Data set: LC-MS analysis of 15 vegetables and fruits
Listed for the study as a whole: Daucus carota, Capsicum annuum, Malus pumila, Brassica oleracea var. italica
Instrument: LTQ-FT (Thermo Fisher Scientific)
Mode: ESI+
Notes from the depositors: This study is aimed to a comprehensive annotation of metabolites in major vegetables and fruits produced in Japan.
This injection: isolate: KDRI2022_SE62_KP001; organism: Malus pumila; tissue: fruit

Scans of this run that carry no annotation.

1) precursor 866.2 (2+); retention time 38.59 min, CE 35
<masses>577.0 579.1 721.5 790.7 1153.0 1155.2 1156.2 1442.3 1443.1 1444.0</masses>
<heights>100 52 22 27 38 43 29 34 40 61</heights>

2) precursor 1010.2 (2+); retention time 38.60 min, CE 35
<masses>367.2 432.1 465.0 559.3 720.0 880.9 981.3 1439.2 1441.6 1727.4</masses>
<heights>100 49 40 40 56 17 22 30 28 27</heights>

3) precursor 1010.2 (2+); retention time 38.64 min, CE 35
<masses>425.3 577.1 865.1 1151.8 1153.1 1154.7 1441.1 1442.7 1443.5 1731.3</masses>
<heights>44 47 63 54 53 51 58 52 45 100</heights>

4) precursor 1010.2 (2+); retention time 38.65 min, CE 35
<masses>341.4 560.1 578.1 863.2 940.8 991.6 1442.6 1443.5 1585.5</masses>
<heights>40 33 28 70 100 38 26 35 19</heights>

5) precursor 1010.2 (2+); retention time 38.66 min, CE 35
<masses>577.2 579.4 867.1 934.7 992.3 1153.6 1423.6 1441.0 1442.2 1443.9</masses>
<heights>100 44 41 63 43 93 38 58 56 90</heights>

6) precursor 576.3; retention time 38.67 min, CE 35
<masses>273.0 308.9 360.7 396.8 424.2 470.5 471.1 522.4 558.3 559.0</masses>
<heights>32 63 14 100 19 14 22 20 57 29</heights>

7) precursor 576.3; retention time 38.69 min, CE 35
<masses>272.9 309.1 360.7 396.3 397.0 413.2 470.8 557.5 558.3 559.2</masses>
<heights>40 91 21 39 100 16 42 21 63 19</heights>

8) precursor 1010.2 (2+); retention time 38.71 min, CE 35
<masses>577.2 726.4 865.1 866.3 1155.0 1441.2 1442.4 1443.1 1731.1 1773.0</masses>
<heights>98 54 100 71 93 51 49 54 61 33</heights>

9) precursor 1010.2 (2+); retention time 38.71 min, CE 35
<masses>577.3 709.2 793.2 866.9 905.5 1010.1 1156.5 1729.2</masses>
<heights>100 24 40 38 49 31 32 73</heights>

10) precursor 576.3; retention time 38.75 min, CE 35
<masses>255.0 273.0 309.1 360.7 396.8 413.1 424.2 470.9 557.5 558.6</masses>
<heights>12 30 48 15 100 18 11 36 16 70</heights>

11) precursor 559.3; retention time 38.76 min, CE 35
<masses>255.0 308.8 313.1 331.2 377.1 379.1 475.2 499.0 522.9 541.0</masses>
<heights>9 21 9 13 8 7 8 8 23 100</heights>

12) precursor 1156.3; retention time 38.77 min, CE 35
<masses>577.0 579.1 697.1 715.0 849.1 865.3 867.0 985.1 986.9 1003.2</masses>
<heights>74 86 17 33 18 21 100 22 19 31</heights>
